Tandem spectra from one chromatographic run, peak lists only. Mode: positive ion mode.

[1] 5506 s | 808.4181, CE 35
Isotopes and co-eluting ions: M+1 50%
mass,Abundance
274.1363,0.038
301.2650,0.026
329.1953,0.065
413.2944,0.031
483.5718,0.035
496.5217,0.037
515.4161,0.044
517.3434,0.037
540.4467,0.054
558.4787,0.027
628.4677,0.027
643.4155,0.062
646.5327,0.033
661.4380,0.178
679.1218,0.052
715.5388,0.158
716.5817,0.029
733.4044,0.065
734.4484,0.027
772.4857,0.032
790.4792,1.000
791.5543,0.371

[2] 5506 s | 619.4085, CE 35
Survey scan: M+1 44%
mass,Abundance
221.2004,0.079
365.3747,0.056
383.3112,0.074
409.3277,0.263
411.3205,0.098
423.3819,0.110
424.8741,0.273
425.4752,0.522
447.4551,0.069
453.3289,0.053
477.4929,0.056
515.5143,0.072
559.4913,0.106
561.4957,0.091
573.4101,0.111
577.0218,0.051
583.7105,0.055
587.4999,0.158
598.8541,0.052
600.5430,0.305
601.4013,1.000
602.5170,0.064

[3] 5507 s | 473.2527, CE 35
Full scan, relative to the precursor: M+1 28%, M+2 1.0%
mass,Abundance
193.1855,1.000
201.0353,0.571
217.1759,0.565
226.2283,0.476
227.1657,0.639
245.1893,0.807
247.2311,0.614
269.2934,0.538
273.1540,0.671
286.2203,0.825
287.2336,0.483
296.2583,0.903
297.2790,0.700
311.2443,0.662
314.2460,0.720
315.3484,0.753
325.2628,0.552
339.1927,0.887
340.3491,0.917
349.2200,0.643
377.3867,0.479
381.3484,0.899

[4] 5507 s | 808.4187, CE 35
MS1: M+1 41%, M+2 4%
mass,Abundance
329.3381,0.065
483.4437,0.030
496.5313,0.071
501.5169,0.038
515.3519,0.032
517.4509,0.041
540.4589,0.048
558.5944,0.053
560.2664,0.041
612.5875,0.038
643.5203,0.058
646.4769,0.036
660.8757,0.052
661.6255,0.133
679.5544,0.026
687.5253,0.027
715.4522,0.194
733.5195,0.124
746.5283,0.045
772.5241,0.087
789.9857,0.219
790.6254,1.000

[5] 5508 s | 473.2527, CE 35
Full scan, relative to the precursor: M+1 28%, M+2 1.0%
mass,Abundance
193.1216,0.918
199.1186,0.473
203.1918,0.467
227.1096,0.574
245.1240,0.709
246.1408,0.427
247.2106,0.528
248.1847,0.475
269.2342,0.450
273.1523,0.639
286.3190,0.558
287.2748,0.557
296.2722,0.794
297.2387,0.726
311.2370,0.562
314.2554,0.788
315.2750,0.735
339.2777,0.699
340.2585,1.000
353.2882,0.459
368.3094,0.437
381.3569,0.695

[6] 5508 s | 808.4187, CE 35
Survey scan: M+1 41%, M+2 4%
mass,Abundance
274.1966,0.037
308.2462,0.036
329.3075,0.091
496.4435,0.156
517.3269,0.035
540.4517,0.051
558.5430,0.051
643.4463,0.060
644.6808,0.043
646.4109,0.048
647.3832,0.070
660.9297,0.048
661.5896,0.133
662.4749,0.057
679.1591,0.069
687.5224,0.037
715.5402,0.124
716.4585,0.076
733.4554,0.090
772.4831,0.050
790.5517,1.000
791.5288,0.549

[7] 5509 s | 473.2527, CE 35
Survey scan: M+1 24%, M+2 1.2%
mass,Abundance
193.1441,0.937
199.1960,0.371
203.0849,0.518
213.0844,0.407
217.1447,0.472
226.1481,0.462
227.1724,0.661
245.1165,0.626
247.1845,0.602
269.3065,0.509
273.1688,0.646
285.7649,0.487
296.2639,0.805
297.2377,0.455
311.3169,0.520
314.2590,0.931
325.3345,0.388
339.2589,0.716
340.3487,1.000
367.2977,0.706
377.2759,0.417
381.3431,0.519

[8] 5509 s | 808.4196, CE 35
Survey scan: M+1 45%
mass,Abundance
274.2889,0.070
301.1222,0.036
329.3641,0.102
370.3470,0.043
458.2659,0.040
496.5538,0.072
501.5519,0.043
515.2986,0.037
517.5117,0.051
520.3976,0.053
540.5017,0.037
643.4114,0.097
646.4348,0.053
661.3282,0.170
679.1663,0.053
715.6581,0.189
728.8419,0.039
733.5890,0.122
746.7595,0.064
747.7454,0.035
790.0312,0.346
790.6528,1.000

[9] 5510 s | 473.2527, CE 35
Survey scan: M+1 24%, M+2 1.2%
mass,Abundance
191.1512,0.454
193.1108,0.878
199.2128,0.482
203.2602,0.606
243.1631,0.408
245.2272,0.819
247.1982,0.402
248.1514,0.435
273.1403,0.684
286.1808,0.527
287.2068,0.607
296.2324,0.942
297.2210,0.954
311.2144,0.539
314.2842,0.793
315.2423,0.831
325.2505,0.456
339.3033,0.478
340.3225,1.000
363.3709,0.420
367.3598,0.430
381.3292,0.456

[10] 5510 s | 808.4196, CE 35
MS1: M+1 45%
mass,Abundance
274.2057,0.037
329.2101,0.083
458.3581,0.025
483.4008,0.025
515.5265,0.035
517.0436,0.042
540.3804,0.036
558.4736,0.036
643.4910,0.054
644.6028,0.029
646.5048,0.030
661.3766,0.137
662.5491,0.049
679.2916,0.062
687.5368,0.030
715.5045,0.127
716.5943,0.066
733.5800,0.089
746.5620,0.037
773.4285,0.031
790.4882,1.000
791.4781,0.355

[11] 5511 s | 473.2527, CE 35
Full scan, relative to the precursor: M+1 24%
mass,Abundance
165.1181,0.536
193.1608,0.825
199.2471,0.503
203.1751,0.522
217.1378,0.557
227.2256,0.560
245.2177,0.623
247.2306,0.502
273.1497,0.857
286.2736,0.651
287.2934,0.548
296.1630,0.998
297.2589,0.622
311.2977,0.568
314.2467,0.695
315.1927,0.741
325.2677,0.484
339.2440,0.580
340.2846,1.000
349.3134,0.499
368.2338,0.460
381.4126,0.610

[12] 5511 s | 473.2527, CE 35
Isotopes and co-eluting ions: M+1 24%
mass,Abundance
165.1103,0.462
193.1239,0.848
211.1843,0.410
217.1262,0.392
227.2457,0.525
244.1410,0.378
245.1188,0.673
248.2596,0.379
269.2265,0.584
273.1599,0.606
286.0270,0.668
287.2487,0.718
296.2582,0.736
297.2098,0.643
311.2831,0.419
314.2531,0.831
315.2468,0.693
339.3219,0.411
340.3577,1.000
363.1897,0.489
368.2585,0.469
381.3622,0.458

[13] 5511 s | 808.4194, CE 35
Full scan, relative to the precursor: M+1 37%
mass,Abundance
329.2977,0.073
419.2583,0.035
457.3727,0.030
496.0783,0.039
496.7664,0.064
515.5131,0.033
536.4211,0.027
540.6046,0.049
558.5006,0.055
576.5617,0.026
628.6252,0.037
643.7220,0.031
646.5164,0.045
661.0711,0.055
661.7076,0.059
679.3526,0.034
715.5440,0.156
732.8785,0.030
733.6227,0.073
761.8083,0.039
772.5193,0.043
790.3814,1.000

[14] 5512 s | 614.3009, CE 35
mass,Abundance
259.1310,0.110
307.1132,0.125
367.1410,0.151
439.3881,0.128
465.4075,0.175
467.2248,0.125
483.2627,0.157
511.0085,0.122
539.3896,0.169
544.9844,0.144
553.5686,0.166
555.2828,0.184
565.6385,0.347
567.5676,0.164
568.4606,0.354
578.5495,0.218
579.5194,0.141
582.0234,0.282
583.1780,0.195
595.4600,1.000
596.4584,0.829
597.6161,0.125

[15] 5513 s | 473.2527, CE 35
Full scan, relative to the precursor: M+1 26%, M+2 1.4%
mass,Abundance
193.1596,1.000
203.1379,0.495
213.1150,0.472
217.1258,0.503
227.0335,0.481
245.1490,0.670
247.2503,0.488
269.2378,0.677
273.2541,0.848
286.2167,0.632
287.1825,0.521
296.2189,0.885
297.2392,0.767
311.2738,0.679
314.2401,0.809
315.3316,0.841
339.2473,0.758
340.2974,0.939
353.3804,0.497
367.3403,0.615
368.2921,0.468
381.3768,0.667

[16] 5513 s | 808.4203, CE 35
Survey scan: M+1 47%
mass,Abundance
274.1854,0.035
329.1978,0.081
344.2422,0.028
496.5595,0.127
515.4028,0.039
517.5437,0.033
540.5399,0.039
558.5468,0.045
560.2368,0.037
566.4502,0.036
612.5173,0.032
628.3687,0.029
646.5104,0.036
661.5148,0.162
669.6412,0.028
679.3754,0.030
715.5479,0.168
733.4519,0.113
746.8456,0.051
772.4650,0.044
775.8942,0.034
790.4036,1.000

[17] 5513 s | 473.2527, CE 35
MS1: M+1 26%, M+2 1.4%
mass,Abundance
193.1851,1.000
217.0480,0.574
226.1136,0.471
227.1036,0.630
245.1666,0.755
247.2004,0.603
248.1869,0.594
269.3235,0.483
273.1636,0.809
286.1891,0.664
287.3055,0.577
296.2708,0.879
297.2465,0.929
311.2992,0.577
314.2911,0.629
315.2567,0.894
339.3403,0.735
340.3077,0.967
353.2327,0.579
367.3625,0.495
368.2967,0.473
381.2961,0.787

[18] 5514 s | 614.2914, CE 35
mass,Abundance
250.9439,0.223
282.1397,0.486
283.3214,0.224
368.0294,0.143
385.3679,0.187
399.4335,0.206
415.3793,0.163
441.3389,0.148
463.4073,0.143
483.5258,0.244
509.5634,0.183
539.2176,0.319
553.6531,0.197
555.5813,0.230
557.5715,0.142
567.6164,0.203
568.5905,0.224
577.5682,0.203
583.5006,0.206
595.5515,1.000
596.4586,0.742
597.2595,0.195

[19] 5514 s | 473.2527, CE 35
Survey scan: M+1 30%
mass,Abundance
158.9841,0.402
191.0502,0.446
193.1408,0.685
199.2151,0.396
217.0825,0.438
227.1784,0.485
231.1933,0.392
245.1878,0.562
247.2616,0.459
248.1925,0.421
273.2317,0.546
296.2435,0.917
297.1445,0.642
311.2586,0.544
314.2401,0.542
315.3264,0.497
339.2676,0.598
340.3438,1.000
363.2675,0.389
367.3154,0.448
381.3319,0.706
455.3107,0.411

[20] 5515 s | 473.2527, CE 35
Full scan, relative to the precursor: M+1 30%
mass,Abundance
193.0999,0.813
199.0295,0.425
203.0839,0.630
226.1124,0.446
245.0959,0.578
247.2626,0.576
248.1787,0.476
269.2545,0.433
273.2386,0.595
286.2421,0.577
287.2618,0.442
296.3211,0.795
297.2575,0.750
311.2490,0.501
314.3090,0.802
315.2673,0.722
321.2469,0.417
339.1768,0.471
340.2298,1.000
353.3394,0.455
368.3535,0.431
381.3459,0.568

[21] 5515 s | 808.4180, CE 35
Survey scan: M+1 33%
mass,Abundance
274.1363,0.047
329.1905,0.071
437.4104,0.042
483.3494,0.055
496.6042,0.214
515.6089,0.050
540.4667,0.055
643.4206,0.109
646.4925,0.054
661.4301,0.157
678.5901,0.050
679.4733,0.048
687.3612,0.063
715.5649,0.210
733.3739,0.089
746.5637,0.049
761.5818,0.042
762.6456,0.043
772.4897,0.088
775.7405,0.051
789.6941,0.201
790.5986,1.000

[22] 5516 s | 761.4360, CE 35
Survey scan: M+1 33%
mass,Abundance
259.1295,0.014
307.3191,0.012
312.3293,0.017
322.3881,0.015
350.3868,0.023
365.3737,0.027
391.4490,0.045
392.4300,0.023
409.3711,1.000
434.5017,0.014
562.8446,0.012
563.6703,0.028
581.6862,0.012
582.4916,0.012
583.3701,0.011
631.2625,0.012
701.7155,0.014
716.6544,0.021
726.2936,0.016
742.7147,0.043
743.5377,0.141
744.5405,0.039

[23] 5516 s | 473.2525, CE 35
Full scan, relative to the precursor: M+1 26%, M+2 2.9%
mass,Abundance
193.1018,0.809
203.0993,0.474
216.8881,0.732
227.1701,0.603
245.2083,0.627
247.1801,0.472
269.2859,0.559
273.2113,0.600
286.2744,0.662
296.2949,0.741
297.2312,0.403
311.1770,0.703
314.2314,0.534
315.3574,0.673
325.3046,0.416
339.2832,0.546
340.2671,1.000
349.2806,0.413
353.3014,0.469
363.3770,0.501
381.3827,0.629
455.4701,0.393

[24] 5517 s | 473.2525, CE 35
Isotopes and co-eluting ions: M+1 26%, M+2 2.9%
mass,Abundance
193.1902,0.963
203.1198,0.498
217.1269,0.585
227.1172,0.521
245.1547,0.844
248.2496,0.494
269.2621,0.538
273.1769,0.807
286.2090,0.579
287.2939,0.619
296.2176,0.910
297.2728,0.844
311.2614,0.618
314.2766,1.000
315.2534,0.746
325.2679,0.465
339.2421,0.730
340.2696,0.750
353.2963,0.458
363.2570,0.493
367.3062,0.451
381.3616,0.500

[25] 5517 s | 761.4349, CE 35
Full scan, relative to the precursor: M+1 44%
mass,Abundance
308.2910,0.017
365.2774,0.022
391.4240,0.059
392.3979,0.062
409.3954,1.000
434.3196,0.023
547.7784,0.014
563.5552,0.025
565.5578,0.022
571.5329,0.013
597.5190,0.020
616.7525,0.014
631.5219,0.015
699.6358,0.018
701.6367,0.021
702.4782,0.015
715.6147,0.012
716.7907,0.027
726.0085,0.016
742.5210,0.049
743.4528,0.211
744.2917,0.020

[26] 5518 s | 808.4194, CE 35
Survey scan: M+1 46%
mass,Abundance
287.2336,0.040
308.0020,0.058
329.0295,0.034
394.3885,0.036
403.4273,0.034
419.4463,0.040
483.5332,0.032
496.5296,0.212
517.2631,0.049
595.0390,0.051
612.4480,0.072
646.5308,0.049
661.3350,0.178
679.0313,0.080
679.7638,0.033
715.6692,0.186
733.7135,0.060
746.6270,0.053
771.9199,0.057
772.6385,0.113
789.7440,0.161
790.4387,1.000

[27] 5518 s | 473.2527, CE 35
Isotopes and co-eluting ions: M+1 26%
mass,Abundance
193.1711,0.918
199.0993,0.572
203.2101,0.574
217.0920,0.473
243.2091,0.532
245.0540,0.758
269.2700,0.682
273.2359,0.643
286.2257,0.563
287.2346,0.540
296.2081,0.804
297.2747,0.747
311.2899,0.707
314.2627,0.993
315.3900,0.772
339.3128,0.894
340.3894,1.000
349.2610,0.714
363.3341,0.491
367.3145,0.478
381.2773,0.798
455.3531,0.633

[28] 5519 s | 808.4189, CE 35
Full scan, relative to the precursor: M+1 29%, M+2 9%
mass,Abundance
287.1706,0.040
329.3001,0.099
419.4010,0.042
458.3550,0.046
483.4763,0.057
496.5273,0.157
501.5446,0.044
517.2508,0.043
540.5720,0.046
584.5566,0.050
612.4006,0.043
643.6030,0.034
661.5134,0.152
679.3334,0.115
687.5494,0.042
715.5322,0.121
733.4707,0.127
744.6447,0.036
746.4972,0.065
775.6148,0.052
789.8821,0.404
790.5694,1.000

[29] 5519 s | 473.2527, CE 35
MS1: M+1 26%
mass,Abundance
193.2042,0.865
201.1822,0.514
203.1099,0.530
213.1053,0.506
217.1725,0.584
226.1090,0.552
227.1782,0.746
245.2409,0.759
247.2082,0.631
273.1573,0.789
286.3001,0.625
296.2316,0.840
297.3042,0.812
311.2952,0.689
314.2606,0.782
315.2623,0.838
339.3283,0.588
340.2952,1.000
368.4112,0.683
381.3470,0.633
455.3284,0.623
456.4023,0.633

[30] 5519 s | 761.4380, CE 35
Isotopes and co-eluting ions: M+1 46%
mass,Abundance
221.1504,0.014
281.1542,0.013
312.2934,0.011
364.3416,0.013
365.2552,0.013
391.3451,0.035
392.4100,0.022
409.2798,1.000
434.2237,0.019
449.5262,0.010
550.5867,0.012
563.4273,0.044
567.6328,0.011
581.2742,0.012
582.5308,0.018
631.7272,0.012
639.8427,0.014
659.7591,0.011
701.7047,0.010
742.6434,0.051
743.5213,0.169
744.4202,0.027

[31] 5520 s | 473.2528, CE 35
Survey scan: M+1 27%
mass,Abundance
164.9890,0.456
193.1427,0.944
210.9870,0.489
217.2229,0.533
227.1825,0.631
245.2234,0.636
248.1580,0.482
269.2140,0.695
273.2542,0.764
286.2462,0.716
287.1857,0.592
296.2463,0.991
297.2696,0.638
314.3060,0.903
315.3649,0.761
339.3323,0.974
340.3226,0.844
353.2415,0.546
363.3856,0.571
381.3199,0.735
454.3805,0.587
455.3480,1.000

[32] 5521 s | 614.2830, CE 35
mass,Abundance
295.0950,0.158
357.3682,0.141
425.1646,0.134
428.2770,0.131
513.2791,0.139
514.5032,0.132
525.5367,0.143
539.4139,0.143
540.4974,0.131
550.1851,0.130
553.4879,0.315
556.4636,0.141
565.3697,0.152
567.4813,0.234
568.3566,0.621
569.2628,0.184
570.5861,0.147
577.4815,0.184
581.4063,0.218
595.5276,1.000
596.4072,0.825
604.5533,0.135

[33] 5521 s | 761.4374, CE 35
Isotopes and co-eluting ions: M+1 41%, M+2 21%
mass,Abundance
282.2120,0.012
350.1803,0.018
381.4344,0.017
391.3661,0.061
392.3620,0.014
409.3804,1.000
547.3083,0.016
548.4775,0.016
559.4481,0.019
563.4986,0.065
565.1172,0.018
573.4567,0.013
581.7346,0.012
583.6054,0.012
589.6529,0.017
629.5920,0.012
699.7136,0.027
701.5270,0.031
725.5644,0.016
742.9510,0.066
743.6538,0.131
744.5562,0.031

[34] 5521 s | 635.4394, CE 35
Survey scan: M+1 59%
mass,Abundance
237.1302,0.017
313.3053,0.057
335.0933,0.016
407.2751,0.018
409.2217,0.019
425.2976,1.000
441.0386,0.018
493.4508,0.355
494.5734,0.110
546.8391,0.018
560.5325,0.029
575.5926,0.024
577.5191,0.016
588.9255,0.028
589.5725,0.027
591.3688,0.090
592.3646,0.018
599.4840,0.016
602.7079,0.018
603.5989,0.017
616.4724,0.281
617.5634,0.173

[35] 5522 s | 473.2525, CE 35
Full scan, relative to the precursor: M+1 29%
mass,Abundance
193.1598,0.865
217.1581,0.516
227.1374,0.459
245.1482,0.625
247.1951,0.493
273.1867,0.646
286.2400,0.608
287.2474,0.579
296.2337,0.708
297.2525,0.617
311.2787,0.519
314.2401,0.631
315.2208,0.628
325.3271,0.524
339.2919,0.622
340.3043,0.781
363.3441,0.493
367.3292,0.701
368.3083,0.474
381.3656,0.734
454.4095,0.473
455.4177,1.000

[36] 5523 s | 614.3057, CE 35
mass,Abundance
223.0893,0.134
369.0368,0.188
375.0973,0.132
407.4141,0.170
436.3571,0.158
483.4851,0.143
509.4767,0.195
524.5563,0.144
539.5323,0.178
540.4510,0.136
553.2172,0.371
555.6169,0.265
565.2180,0.226
567.8882,0.514
568.8109,0.268
577.5989,0.160
578.4939,0.190
581.5103,0.167
585.5751,0.125
595.4935,1.000
596.4294,0.764
597.2258,0.192

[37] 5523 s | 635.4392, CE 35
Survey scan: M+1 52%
mass,Abundance
313.3519,0.057
327.3387,0.012
343.2995,0.014
405.4193,0.011
407.3685,0.037
409.4529,0.014
425.4079,1.000
493.4608,0.259
494.4879,0.077
505.3734,0.015
547.3941,0.020
574.9387,0.011
575.6116,0.023
588.5409,0.016
589.3119,0.023
591.3676,0.060
592.5222,0.021
599.4127,0.024
602.5382,0.014
616.6476,0.243
617.6473,0.148
618.4810,0.017

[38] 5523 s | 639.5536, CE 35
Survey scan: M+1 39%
mass,Abundance
351.2791,0.079
359.1754,0.085
371.2775,0.124
387.2415,0.143
388.4218,0.181
389.4431,0.708
405.6779,0.097
407.0001,0.484
409.3082,0.089
437.6760,0.116
465.3075,0.083
467.4556,0.090
509.4453,0.098
510.3740,0.080
565.5850,0.115
579.7550,0.131
581.3360,0.112
593.1782,0.089
607.6147,0.105
611.7337,0.322
620.6633,0.238
621.5241,1.000

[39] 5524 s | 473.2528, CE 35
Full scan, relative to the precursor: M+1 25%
mass,Abundance
193.0577,0.487
203.2294,0.352
217.0816,0.523
245.1459,0.327
247.1716,0.326
269.3261,0.320
273.2582,0.455
286.2089,0.311
287.2577,0.362
296.2883,0.516
311.2322,0.527
314.2538,0.549
315.3753,0.337
325.2736,0.332
339.1722,0.518
340.2151,0.559
349.1743,0.334
353.3938,0.323
367.2858,0.312
381.4326,0.400
454.4823,0.368
455.3784,1.000

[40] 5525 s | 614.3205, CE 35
mass,Abundance
283.2513,0.209
295.2410,0.231
339.2061,0.144
350.9747,0.164
361.3362,0.142
411.3267,0.252
484.3735,0.134
485.5585,0.182
509.4568,0.188
533.8589,0.135
551.0109,0.160
553.3677,0.218
555.4456,0.189
567.6710,0.517
568.4238,0.630
570.7455,0.158
577.4586,0.255
578.8251,0.350
581.5292,0.259
595.4175,0.784
596.5292,1.000
597.4902,0.325

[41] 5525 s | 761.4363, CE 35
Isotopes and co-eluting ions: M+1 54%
mass,Abundance
338.3005,0.029
371.4183,0.016
391.3258,0.046
392.3806,0.034
409.3155,1.000
457.6523,0.017
513.3050,0.018
519.0700,0.023
521.4178,0.018
547.5606,0.041
551.2918,0.021
563.5602,0.128
573.4341,0.049
581.6109,0.017
615.6533,0.037
701.2088,0.023
715.7124,0.037
729.3100,0.020
732.2303,0.029
742.6238,0.084
743.6277,0.198
744.5403,0.078

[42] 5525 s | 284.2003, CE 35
mass,Abundance
122.0353,0.044
130.0080,0.236
135.0254,0.047
156.0956,0.427
157.0710,1.000
158.0972,0.129
168.1439,0.058
170.1075,0.064
172.1058,0.110
184.0452,0.068
186.1521,0.124
198.1258,0.060
199.0586,0.114
200.1753,0.157
213.1957,0.069
242.2377,0.077
249.2794,0.049
254.2446,0.082
256.2321,0.650
265.2532,0.048
266.2317,0.634
267.2318,0.161

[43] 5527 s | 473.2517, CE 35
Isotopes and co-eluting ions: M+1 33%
mass,Abundance
191.0562,0.250
193.1046,0.334
199.0104,0.275
245.1717,0.323
247.1367,0.357
286.3362,0.303
296.2845,0.431
297.2277,0.285
299.2567,0.225
311.3012,0.345
314.2734,0.327
315.3630,0.228
325.1788,0.390
329.2263,0.253
339.3762,0.301
340.3575,0.268
367.3657,0.417
381.2520,0.476
399.1169,0.233
437.2906,0.288
454.5543,0.513
455.4484,1.000

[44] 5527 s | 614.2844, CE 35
mass,Abundance
252.9227,0.186
282.0681,0.183
351.3713,0.196
367.3380,0.125
415.0720,0.200
479.1876,0.116
485.3697,0.213
499.6589,0.139
514.5573,0.118
515.5468,0.143
546.7423,0.188
551.5133,0.232
553.4904,0.126
555.5117,0.243
567.6469,0.555
568.3537,0.419
577.7276,0.377
579.4217,0.140
582.6883,0.148
595.4085,0.719
596.6259,1.000
597.4383,0.272

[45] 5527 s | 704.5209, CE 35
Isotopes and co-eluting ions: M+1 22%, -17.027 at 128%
mass,Abundance
284.1936,0.156
326.3192,0.122
343.3297,0.743
344.3878,0.660
359.0535,0.114
442.0397,0.169
494.4608,0.166
572.0034,0.155
572.7485,0.119
589.6666,0.138
590.4982,0.166
591.7930,0.131
603.4639,0.170
620.6015,0.181
621.6550,0.160
644.3408,0.149
645.7601,0.198
657.8627,0.124
674.2880,0.153
685.9590,1.000
686.8072,0.783
687.7621,0.194

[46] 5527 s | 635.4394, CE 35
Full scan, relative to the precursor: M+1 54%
mass,Abundance
313.3747,0.030
408.4447,0.021
423.8951,0.030
425.2689,1.000
463.1776,0.024
471.5075,0.018
493.4192,0.190
494.5576,0.056
505.5995,0.026
529.0817,0.017
545.8225,0.018
547.6664,0.016
573.4696,0.017
575.5134,0.024
588.7111,0.047
590.5528,0.017
591.4876,0.034
599.6281,0.019
616.6039,0.122
617.4683,0.206
618.4089,0.031
626.1369,0.028

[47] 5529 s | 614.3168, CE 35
mass,Abundance
282.3480,0.176
429.4163,0.110
463.4830,0.140
468.7548,0.118
509.0950,0.193
525.5004,0.146
539.4822,0.216
545.2206,0.123
552.6728,0.133
553.5546,0.137
555.5076,0.156
564.4850,0.165
567.7570,0.536
568.4756,0.708
569.5757,0.155
577.5087,0.154
578.4285,0.186
584.2991,0.139
585.4123,0.112
595.3344,0.765
596.3743,1.000
597.5026,0.302

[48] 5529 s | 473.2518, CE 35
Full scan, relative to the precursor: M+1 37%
mass,Abundance
193.1241,0.272
198.9872,0.207
245.1373,0.235
247.2331,0.205
273.2327,0.231
286.1931,0.346
296.3108,0.334
297.1296,0.288
311.1667,0.276
314.2039,0.265
325.2041,0.268
329.3067,0.302
335.3782,0.231
339.3649,0.242
340.3198,0.259
353.3150,0.203
363.3487,0.272
367.3627,0.258
377.2530,0.211
409.1895,0.216
454.4121,0.465
455.3480,1.000

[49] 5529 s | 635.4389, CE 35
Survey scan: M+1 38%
mass,Abundance
282.3215,0.057
313.3675,0.047
407.3961,0.039
421.0919,0.026
423.3823,0.043
425.3184,1.000
431.0594,0.022
447.4617,0.031
477.2900,0.026
493.4154,0.270
494.5165,0.117
505.5721,0.025
535.6548,0.044
575.5992,0.051
577.4986,0.020
588.8871,0.028
589.6307,0.023
591.4823,0.020
599.5013,0.039
603.3422,0.023
616.5453,0.192
617.5397,0.223

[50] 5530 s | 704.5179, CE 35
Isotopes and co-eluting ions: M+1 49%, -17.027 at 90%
mass,Abundance
284.1269,0.202
343.3406,1.000
344.3210,0.385
498.5377,0.072
504.3965,0.076
550.9693,0.072
571.5834,0.080
575.5716,0.071
578.7159,0.091
589.5156,0.285
590.5419,0.074
603.4136,0.190
606.3560,0.126
615.5203,0.086
620.6242,0.343
621.6758,0.105
658.3289,0.136
669.4034,0.169
676.6917,0.093
685.6566,0.705
686.6412,0.510
687.6375,0.191

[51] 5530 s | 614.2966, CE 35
mass,Abundance
295.2054,0.111
313.2317,0.110
390.3001,0.084
391.7229,0.095
393.3473,0.104
425.3656,0.117
465.5165,0.086
470.4401,0.092
471.4713,0.143
537.3609,0.086
539.4933,0.182
565.4954,0.087
567.6575,0.359
568.4506,0.613
569.4764,0.094
570.4333,0.090
577.3408,0.300
578.4128,0.198
586.4337,0.160
595.5427,1.000
596.5057,0.779
597.6269,0.190

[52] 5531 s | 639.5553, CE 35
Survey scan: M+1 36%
mass,Abundance
218.9476,0.058
353.3958,0.066
369.4501,0.102
373.3193,0.067
374.9926,0.057
387.1082,0.236
388.7898,0.143
389.4343,0.474
391.3065,0.077
395.4252,0.061
406.3925,0.067
407.1121,0.367
425.4481,0.071
465.4658,0.068
535.3870,0.064
575.7361,0.066
593.3337,0.129
609.0148,0.058
611.7448,0.125
620.5800,0.134
621.5280,1.000
622.5515,0.108

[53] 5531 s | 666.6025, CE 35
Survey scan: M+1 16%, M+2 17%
mass,Abundance
253.2597,0.103
271.0538,0.092
303.0538,0.082
309.3264,0.093
404.2020,0.080
413.3050,0.086
461.1933,0.098
463.4034,0.108
479.0202,0.072
502.0369,0.184
554.8384,0.120
561.4141,0.089
566.7220,0.095
592.4216,0.073
606.4879,0.212
608.2409,0.103
620.5441,0.099
621.4757,0.095
634.6763,0.073
639.4525,0.093
648.5745,1.000
649.6705,0.159

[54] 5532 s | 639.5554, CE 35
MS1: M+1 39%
mass,Abundance
267.0548,0.089
311.2902,0.073
319.3072,0.087
337.2188,0.097
369.2934,0.156
371.3276,0.178
386.3505,0.068
387.2603,0.133
388.6957,0.162
389.4199,0.675
395.2656,0.085
406.3603,0.109
407.0358,0.385
493.4262,0.069
553.5521,0.067
565.4162,0.139
579.2740,0.160
603.6924,0.098
611.6567,0.205
620.6500,0.268
621.5767,1.000
622.6188,0.091

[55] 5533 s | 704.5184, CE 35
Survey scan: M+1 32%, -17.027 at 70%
mass,Abundance
284.2994,0.092
298.3212,0.086
343.2534,1.000
344.4233,0.230
538.4987,0.084
571.7401,0.102
573.6686,0.073
589.5067,0.130
590.4097,0.071
603.2840,0.151
607.6485,0.071
620.7448,0.178
621.7591,0.149
627.5808,0.091
644.6453,0.083
659.7523,0.071
660.6679,0.073
669.8916,0.090
672.1255,0.072
685.6443,0.324
686.5839,0.666
687.5687,0.288

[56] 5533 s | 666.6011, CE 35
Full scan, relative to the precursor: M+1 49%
mass,Abundance
275.3195,0.081
346.3002,0.086
385.3834,0.106
412.3579,0.079
423.3776,0.107
452.3840,0.107
475.5167,0.077
483.4258,0.118
506.5591,0.091
518.4368,0.172
536.8004,0.195
537.7529,0.180
545.4294,0.091
582.0202,0.098
604.4289,0.097
610.5806,0.133
620.3206,0.086
630.5955,0.081
639.6263,0.079
644.0250,0.086
648.5190,1.000
649.3140,0.505

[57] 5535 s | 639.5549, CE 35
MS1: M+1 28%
mass,Abundance
269.2628,0.045
313.1752,0.042
320.9106,0.046
369.3217,0.130
371.2170,0.138
387.0918,0.127
389.3343,0.482
406.4503,0.232
407.2268,0.286
467.4305,0.051
511.4673,0.046
513.5407,0.046
553.3069,0.042
576.6753,0.048
579.5317,0.082
581.4393,0.048
593.1657,0.076
607.4041,0.045
611.7521,0.118
620.7481,0.270
621.6547,1.000
622.6182,0.092

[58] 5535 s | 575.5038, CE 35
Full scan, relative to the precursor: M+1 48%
mass,Abundance
245.2605,0.082
263.2750,0.286
311.2836,0.074
319.2974,0.183
363.2457,0.079
375.4237,0.086
381.3445,0.100
385.3543,0.106
391.1407,0.073
405.3652,0.088
476.3826,0.104
489.0710,0.078
501.5344,0.181
515.5057,0.157
517.5241,0.376
529.2632,0.142
531.6328,0.118
541.5031,0.106
543.5195,0.149
547.4935,0.093
557.5540,1.000
558.5202,0.176

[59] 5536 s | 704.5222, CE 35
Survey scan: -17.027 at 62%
mass,Abundance
285.2425,0.084
343.2739,1.000
344.2751,0.246
345.2941,0.080
359.4426,0.091
495.6669,0.063
510.9661,0.081
526.5330,0.064
565.5635,0.069
571.1328,0.078
575.7307,0.074
589.6012,0.217
608.3644,0.072
621.6135,0.098
639.6866,0.077
643.1717,0.134
644.7781,0.097
668.4318,0.121
672.4371,0.064
685.7022,0.392
686.6066,0.777
687.6821,0.224

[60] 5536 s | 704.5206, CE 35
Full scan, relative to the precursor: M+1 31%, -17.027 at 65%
mass,Abundance
284.3552,0.284
343.3219,1.000
344.4125,0.604
468.4897,0.132
495.1531,0.117
537.9619,0.190
548.5691,0.116
559.5101,0.125
572.3619,0.231
590.6295,0.126
603.2725,0.151
620.7540,0.273
621.7667,0.254
626.1152,0.135
644.3851,0.128
657.8840,0.163
658.8047,0.181
667.8215,0.114
669.7298,0.180
685.6857,0.656
686.6343,0.855
687.4252,0.344

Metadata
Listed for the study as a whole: Petroselinum crispum, blank sample
Acquired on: LTQ-FT (Thermo Fisher Scientific)
This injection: cultivar: Paramount; tissue: root; organism: Petroselinum crispum; treatment: cultivation shelf grown
Title: LC-MS analysis of parsley
